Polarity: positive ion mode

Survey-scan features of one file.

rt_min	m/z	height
2.34	341.012	7.2e3
2.34	302.081	7.0e3
2.34	91.053	6.5e3
2.34	622.327	3.5e3
2.34	531.080	3.5e3
2.34	284.071	1.0e4
2.36	708.356	8.1e3
2.36	566.887	6.2e3
2.36	708.617	5.5e3
2.36	567.089	5.5e3
2.36	383.140	3.5e3
2.37	566.894	6.7e3
2.37	390.247	6.6e3
2.37	567.096	6.6e3
2.37	708.606	6.2e3
2.37	566.689	4.6e3
2.37	708.105	4.3e3
2.38	441.330	1.4e4
2.38	302.193	3.7e3
2.38	221.169	1.2e4
2.38	577.262	1.2e4
2.38	493.768	4.3e3
2.38	494.020	3.7e3
2.39	114.090	4.4e3
2.39	332.181	3.5e3
2.40	561.542	3.5e3
2.40	413.139	8.3e3
2.41	276.177	1.5e4
2.41	360.938	4.4e3
2.42	422.630	6.5e3
2.42	390.185	4.1e3
2.42	132.100	3.6e3
2.42	412.557	3.5e3
2.42	362.193	4.0e3
2.42	318.168	3.5e3
2.44	283.175	2.2e4
2.44	298.041	6.7e3
2.44	321.128	4.4e3
2.44	255.942	1.5e4
2.45	155.152	1.3e4
2.45	218.151	9.3e3
2.45	274.965	3.7e3
2.45	316.212	1.3e4
2.46	218.148	9.1e3
2.47	434.876	5.0e3
2.48	257.975	6.8e3
2.48	301.118	5.9e3
2.48	458.555	4.3e3
2.48	470.723	3.8e3
2.49	297.088	1.2e4
2.49	477.560	5.9e3
2.49	384.772	1.8e4
2.50	139.017	1.1e4
2.50	319.070	5.2e3
2.50	147.035	4.6e3
2.50	520.242	4.6e3
2.51	272.933	9.7e3
2.51	222.147	6.7e3
2.51	344.179	4.4e3
2.52	198.940	2.4e4
2.52	188.919	1.9e4
2.52	231.907	1.3e4
2.52	88.020	1.2e4
2.52	299.048	1.1e4
2.52	273.955	1.1e4
2.52	151.034	1.0e4
2.52	100.111	1.0e4
2.52	120.079	9.2e3
2.52	77.038	9.0e3
2.52	200.938	4.2e3
2.52	88.026	4.2e3
2.52	167.013	2.1e4
2.52	324.121	1.9e4
2.52	585.376	1.2e4
2.52	218.151	9.4e3
2.52	290.945	7.4e3
2.52	302.137	7.0e3
2.52	167.548	5.7e3
2.52	293.193	5.1e3
2.52	241.976	4.0e3
2.52	362.761	3.5e3
2.53	173.928	3.6e3
2.53	112.978	1.8e4
2.53	523.232	1.0e4
2.53	392.681	8.2e3
2.53	765.368	8.1e3
2.53	392.932	6.0e3
2.54	295.127	1.4e4
2.54	255.010	3.7e3
2.54	129.979	5.0e3
2.54	191.153	4.4e3
2.55	130.158	1.3e4
2.55	338.135	5.1e3
2.55	316.153	4.3e3
2.56	344.227	2.1e4
2.56	273.951	8.4e3
2.56	396.878	4.2e3
2.56	600.114	6.8e3
2.56	600.316	6.0e3
2.56	365.154	5.7e3
